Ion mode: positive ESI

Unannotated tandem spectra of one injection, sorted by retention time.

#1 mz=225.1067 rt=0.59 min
large, over 25%: m/z 225.1077
medium, 5 to 25%: m/z 95.0858	99.0775	131.0240	146.9736	165.0848	180.0609	186.0864	189.0082	191.0394	198.0761	206.0806	207.0699	208.1082

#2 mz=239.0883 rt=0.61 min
large, over 25%: m/z 239.0889
medium, 5 to 25%: m/z 111.0083	113.0485	130.1259	154.0531	161.0469	164.9077	165.1334	179.0680	181.0443	188.9199	198.0160	207.1466	223.0617

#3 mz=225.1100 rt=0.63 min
large, over 25%: m/z 225.1086
medium, 5 to 25%: m/z 100.0862	131.0699	138.0481	139.0408	165.1280	167.1078	171.0483	182.0627	183.0470	198.0919	203.0044	206.0818	209.0801

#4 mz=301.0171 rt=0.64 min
large, over 25%: m/z 186.0890	221.0595
medium, 5 to 25%: m/z 102.0949	169.0684	185.0816	187.0987	204.0263	206.0282	222.0644	235.9658	242.0740	265.1077	299.0940	299.1255

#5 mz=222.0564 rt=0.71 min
large, over 25%: m/z 185.0837	186.0890
medium, 5 to 25%: m/z 119.0930	129.0539	159.0245	176.1101	181.0436	182.9015	185.0567	187.0949	203.0502	204.0172	206.0826	220.0438

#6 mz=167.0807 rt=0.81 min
large, over 25%: m/z 84.9588	99.0826	104.0162	109.0637	120.0864	125.0617	125.0922	128.0267	139.9832	144.0280	152.0471	153.0333	155.0452	158.0765

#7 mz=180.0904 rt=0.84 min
large, over 25%: m/z 118.0468	171.0844	180.0906
medium, 5 to 25%: m/z 127.0567	136.0685	142.0746	143.0977	150.0689	153.0876	156.0741	159.0311	164.0751	169.0379	173.0474

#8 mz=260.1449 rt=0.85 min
large, over 25%: m/z 171.0846	180.0896
medium, 5 to 25%: m/z 98.9839	107.0800	125.0995	143.1080	152.0622	173.0451	178.9926	187.1240	191.0426	197.0498	205.0820	217.0741

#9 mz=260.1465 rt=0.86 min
large, over 25%: m/z 171.0845	180.0917
medium, 5 to 25%: m/z 107.0867	125.0970	143.1046	162.0818	167.0795	182.0867	185.0771	197.1294	199.0617	215.0629	217.0754	243.0405

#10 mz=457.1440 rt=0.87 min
large, over 25%: m/z 297.0375	315.0463	457.1378
medium, 5 to 25%: m/z 118.9218	145.0605	155.0727	191.0604	245.0716	268.1224	273.0851	295.1163	297.1291	303.0875	415.0679

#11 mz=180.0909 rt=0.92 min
large, over 25%: m/z 171.0853	180.0908
medium, 5 to 25%: m/z 100.0348	107.0443	107.0882	118.0470	127.0482	162.0862	167.0397	169.0598	171.8225	173.0895	177.0533	177.1873

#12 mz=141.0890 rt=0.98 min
large, over 25%: m/z 97.0638	118.0459	127.0507	141.0903
medium, 5 to 25%: m/z 74.9693	95.0867	107.0898	117.0412	120.0415	121.9595	122.0381	125.0220	125.0967	130.0582

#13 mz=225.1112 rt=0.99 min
large, over 25%: m/z 225.1088
medium, 5 to 25%: m/z 107.0504	110.9780	132.0190	139.1012	146.0593	151.0811	155.0619	169.0792	183.1048	185.0054	187.0316	187.0902	217.0909

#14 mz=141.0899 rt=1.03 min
large, over 25%: m/z 97.0640
medium, 5 to 25%: m/z 90.9453	109.0432	113.0981	116.9531	118.0472	123.0811	127.0526	138.0503
small, up to 5%: m/z 85.0664	114.0963	123.0496	125.0204	126.0421

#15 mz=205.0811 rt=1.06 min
large, over 25%: m/z 205.0827
medium, 5 to 25%: m/z 114.0293	127.1098	133.1066	141.0358	151.0779	169.0837	170.0567	184.0427	186.1137	188.0695	190.0584	194.9813	203.0589

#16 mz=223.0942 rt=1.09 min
large, over 25%: m/z 223.0956
medium, 5 to 25%: m/z 100.0867	150.0632	159.0120	168.0692	173.0401	179.0862	179.1050	180.0586	191.0212	193.0393	201.0972	205.1104	221.0522

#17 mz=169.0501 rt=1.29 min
large, over 25%: m/z 141.0520	169.0510
medium, 5 to 25%: m/z 86.9566	109.0227	109.0708	111.0441	115.0096	123.0790	123.1140	126.0287	141.0892	153.0910	159.0523	164.0479

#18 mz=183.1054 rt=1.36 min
large, over 25%: m/z 125.0591	137.0947	165.0908
medium, 5 to 25%: m/z 93.0695	95.0866	97.0634	99.0452	123.0762	127.0727	133.0256	137.0567	155.1082	159.9707	165.0542

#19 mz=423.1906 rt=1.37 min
large, over 25%: m/z 139.0349	223.0939	225.1080	291.0881
medium, 5 to 25%: m/z 123.0427	140.0454	147.0421	207.0632	224.0990	226.1111	238.9313	292.0810	293.0891
small, up to 5%: m/z 357.1325

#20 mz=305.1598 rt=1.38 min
large, over 25%: m/z 137.0586	305.1617
medium, 5 to 25%: m/z 111.0873	113.0701	151.0377	157.0916	159.0697	163.0071	169.9526	171.0573	197.1405	247.0455	249.0790	303.0933

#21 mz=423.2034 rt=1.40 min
large, over 25%: m/z 139.0384	223.0936	225.1129	291.0856
medium, 5 to 25%: m/z 123.0460	133.0277	151.0354	165.0556	166.0482	183.0966	207.0663	224.0945	225.0808	292.0940

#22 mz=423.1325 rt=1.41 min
large, over 25%: m/z 139.0401	223.0936	225.1095	291.0856
medium, 5 to 25%: m/z 123.0452	147.0478	165.0557	181.0480	221.0814	224.0988	245.1346	292.0864
small, up to 5%: m/z 205.0296	348.9870

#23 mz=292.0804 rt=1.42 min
large, over 25%: m/z 123.0427	139.0387	165.0552
medium, 5 to 25%: m/z 140.0390	147.0457	161.0596	207.0651
small, up to 5%: m/z 95.0474	124.0457	127.0360	163.0406	166.0595	177.0508	249.0762

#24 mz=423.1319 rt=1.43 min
large, over 25%: m/z 139.0389	223.0924	225.1093	291.0854
medium, 5 to 25%: m/z 102.0600	123.0455	147.0429	165.0514	292.0865
small, up to 5%: m/z 207.0296	225.0711	254.8427	405.0043	407.0968

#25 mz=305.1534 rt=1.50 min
large, over 25%: m/z 137.0602	305.1554
medium, 5 to 25%: m/z 123.0414	138.0623	165.0726	167.0855	183.0320	191.0168	242.0909	261.1170	287.0501
small, up to 5%: m/z 153.0516	191.0806	257.1887

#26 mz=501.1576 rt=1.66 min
large, over 25%: m/z 501.1568
medium, 5 to 25%: m/z 137.0566	194.0850	196.9803	201.0110	203.0591	241.1069	241.1225	285.1687	286.1786	291.0920	325.1259	343.0472	357.0739

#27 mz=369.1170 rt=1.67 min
large, over 25%: m/z 369.1161
medium, 5 to 25%: m/z 139.0418	163.0696	165.0547	183.0947	209.1116	222.9684	225.1143	281.0952	301.0959	321.1246	322.1219	352.1592	367.1413

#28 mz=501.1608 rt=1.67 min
large, over 25%: m/z 501.1592
medium, 5 to 25%: m/z 137.0248	137.0612	139.0414	170.0082	185.0755	241.1326	269.0915	275.0519	291.0844	297.1312	299.1451	325.0929	499.1420

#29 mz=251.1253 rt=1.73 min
large, over 25%: m/z 251.1268
medium, 5 to 25%: m/z 202.0533
small, up to 5%: m/z 86.0965	115.0735	119.0837	122.0677	125.0214	136.0697	179.0303	185.0906	185.9847	215.1268	218.0834	240.0602

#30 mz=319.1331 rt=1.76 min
large, over 25%: m/z 319.1342
medium, 5 to 25%: m/z 159.0762	199.0555	200.1059	202.9457	219.0526	223.1415	254.0859	261.1314	267.1592	277.0871	281.1053	294.1092	302.1559

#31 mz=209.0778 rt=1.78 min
large, over 25%: m/z 209.0800
medium, 5 to 25%: m/z 181.0931	193.0849
small, up to 5%: m/z 93.0685	95.0488	103.0406	105.0711	111.0461	140.0624	148.0777	157.0249	173.0497	188.0944	193.1320

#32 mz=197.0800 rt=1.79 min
large, over 25%: m/z 125.0586	151.0403	197.0824
medium, 5 to 25%: m/z 85.9651	95.0857	119.0918	126.0606	127.1137	133.0949	135.0779	152.0411	153.1253	181.0844	181.1209

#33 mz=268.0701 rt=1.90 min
large, over 25%: m/z 97.0287	127.0512	135.0773	161.0524	163.1084	173.0963	183.0672	191.0312	207.0140	209.0762	209.1209	234.1613	249.1124	268.0719

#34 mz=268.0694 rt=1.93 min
large, over 25%: m/z 84.0457	111.0772	123.0432	128.9842	129.0574	140.0524	153.0490	185.0831	194.0582	197.0809	209.1105	249.0800	249.1297	263.0781

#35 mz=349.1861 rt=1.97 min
large, over 25%: m/z 185.0808	349.1829
medium, 5 to 25%: m/z 125.0609	139.0387	153.0537	154.0632	170.0544	186.0839
small, up to 5%: m/z 97.0261	126.0594	155.0638	185.0422	187.0865	211.0755

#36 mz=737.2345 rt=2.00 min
large, over 25%: m/z 498.1498
medium, 5 to 25%: m/z 115.0398	185.0802	201.0060	351.1051	403.0789	499.1509	501.1588	517.1200	535.1360	737.2292
small, up to 5%: m/z 125.0583	301.0654	518.1368

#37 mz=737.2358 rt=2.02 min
large, over 25%: m/z 498.1480	498.6536	499.1495
medium, 5 to 25%: m/z 153.0615	185.0770	186.0847	259.0630	268.0708	351.1028	406.1089	500.1508	501.1601	517.1219	518.1290

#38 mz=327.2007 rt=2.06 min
large, over 25%: m/z 89.0611	133.0858	177.1131	325.1614	327.1973
medium, 5 to 25%: m/z 154.0653	173.0382	177.0703	211.0895	211.1476	215.1127	261.0645	270.0985	283.1756

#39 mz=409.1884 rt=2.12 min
large, over 25%: m/z 409.1869
medium, 5 to 25%: m/z 223.0928	391.1967
small, up to 5%: m/z 130.0460	137.0254	165.0835	167.0836	184.0734	207.1025	239.0911	241.1402	265.1105	279.1643	368.2332

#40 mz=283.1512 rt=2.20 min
large, over 25%: m/z 283.1508
medium, 5 to 25%: m/z 265.1382	281.1408
small, up to 5%: m/z 95.0500	123.0822	165.0883	209.1132	223.0996	264.0916	267.1877	267.2151	267.7010	279.0846	281.1973

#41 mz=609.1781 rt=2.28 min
large, over 25%: m/z 265.1411	609.1774
medium, 5 to 25%: m/z 87.0996	150.0311	266.1433	267.0860	281.1343	283.1507	322.1375	323.1448	351.1753	355.1762	606.1666	606.2198

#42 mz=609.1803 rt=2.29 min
large, over 25%: m/z 265.1418	609.1791
medium, 5 to 25%: m/z 85.0269	217.1219	247.1055	266.1408	279.1291	323.1468	325.1633	328.1818	351.1713	351.2155	377.1716	606.1920

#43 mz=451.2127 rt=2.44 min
large, over 25%: m/z 451.2152
medium, 5 to 25%: m/z 167.0725	209.1037	213.0436	229.1049	239.1265	255.1059	267.1562	281.0815	391.1982	393.2137	394.2154
small, up to 5%: m/z 263.0794	347.0962

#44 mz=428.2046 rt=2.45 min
large, over 25%: m/z 184.0750	428.2047
medium, 5 to 25%: m/z 86.0954	104.1076	133.0840	149.0515	185.0775	213.0473	251.1219	255.1138	262.0937	267.1567	296.1606	410.2024

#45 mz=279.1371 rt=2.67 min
large, over 25%: m/z 237.0945	279.1394
medium, 5 to 25%: m/z 109.0640	143.1051	177.0574	189.0658	212.0747	218.0681	225.0895	233.1019	236.1254	238.0941	261.1283	277.1456

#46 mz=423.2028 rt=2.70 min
large, over 25%: m/z 167.0698	421.2413
medium, 5 to 25%: m/z 123.0447	161.0592	163.0755	168.0747	179.0691	193.0872	267.1644	347.1486	355.1516	387.1562	387.1768	405.1942

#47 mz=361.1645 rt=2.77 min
large, over 25%: m/z 137.0594	157.0625	163.0748	167.0695	181.0857	189.0900	207.1014	257.1174	285.1068	311.1277	315.1249	317.1393	343.1551	361.1699

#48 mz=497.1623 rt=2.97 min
large, over 25%: m/z 497.1629
medium, 5 to 25%: m/z 137.0614	151.0379	167.0703	243.0960	261.0410	267.1552	271.0863	281.1398	295.1187	307.1398	478.2592	495.2196	495.2850

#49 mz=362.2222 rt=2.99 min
large, over 25%: m/z 89.0599	102.0681	124.0817	133.0882	146.0945	155.1112	177.1122	199.1266	362.2171
medium, 5 to 25%: m/z 80.0562	149.0590	168.1111	201.0003	265.1355

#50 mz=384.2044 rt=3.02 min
large, over 25%: m/z 384.2023
medium, 5 to 25%: m/z 133.0835	137.0742	166.0862	178.0767	185.0661	209.1104	211.1042	265.1453	313.1368	331.1817	352.1796	370.0350	382.2198

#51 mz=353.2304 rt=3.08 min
large, over 25%: m/z 351.1798	351.2112	353.2288
medium, 5 to 25%: m/z 267.0841	335.2175	351.1345
small, up to 5%: m/z 151.0456	165.0875	182.0503	237.1095	265.1042	286.0748	333.1596	335.1845

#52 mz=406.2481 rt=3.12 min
large, over 25%: m/z 89.0608	133.0844	155.0991	177.1111
medium, 5 to 25%: m/z 80.0559	102.0679	124.0794	164.1066	168.0750	191.0709	199.1286	221.1368	317.2155	387.2618

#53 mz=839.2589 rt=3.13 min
large, over 25%: m/z 151.0401	181.0496	185.0799	343.1013
medium, 5 to 25%: m/z 152.0413	169.0455	182.0504	199.0619	241.0675	249.1087	313.0940	325.0934	549.1517	835.4747

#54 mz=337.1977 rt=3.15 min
large, over 25%: m/z 337.1965
medium, 5 to 25%: m/z 267.0928	335.1828
small, up to 5%: m/z 150.0633	153.0931	177.0863	182.0819	186.1020	189.0951	226.0477	249.2675	258.1026	275.1634	319.1746

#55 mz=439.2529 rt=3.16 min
large, over 25%: m/z 89.0592	133.0835	144.0746	166.0907	177.1114	188.1016	210.1181	232.1296	437.2511
medium, 5 to 25%: m/z 102.0676	199.1234	221.1360	265.1398	428.2648

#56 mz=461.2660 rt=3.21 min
large, over 25%: m/z 89.0604	133.0877	144.0784	166.0902	177.1142	188.1029	199.1228	210.1152	221.1398
medium, 5 to 25%: m/z 124.0815	155.0977	178.1132	232.1296	261.1377

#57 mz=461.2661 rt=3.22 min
large, over 25%: m/z 89.0603	133.0852	144.0738	166.0909	177.1085	188.1023	199.1233	210.1144
medium, 5 to 25%: m/z 80.0541	102.0672	131.0710	221.1378	232.1279	254.1421

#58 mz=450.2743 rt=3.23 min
large, over 25%: m/z 89.0595	133.0853	155.0983	177.1092	199.1265	221.1373
medium, 5 to 25%: m/z 80.0545	111.0709	124.0744	137.0593	146.0952	165.0625	181.0495	429.1504

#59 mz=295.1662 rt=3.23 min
large, over 25%: m/z 277.1539	295.1627
medium, 5 to 25%: m/z 121.0381	139.1070	161.0679	259.1429	278.1552	293.1671
small, up to 5%: m/z 122.0414	127.0773	159.0546	173.1306	175.1154	235.1361

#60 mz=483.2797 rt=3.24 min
large, over 25%: m/z 89.0589	133.0851	166.0899	177.1101	188.1042	210.1159	221.1422	232.1290	283.1736	480.2579	481.2700
medium, 5 to 25%: m/z 144.0751	199.1068	481.7521
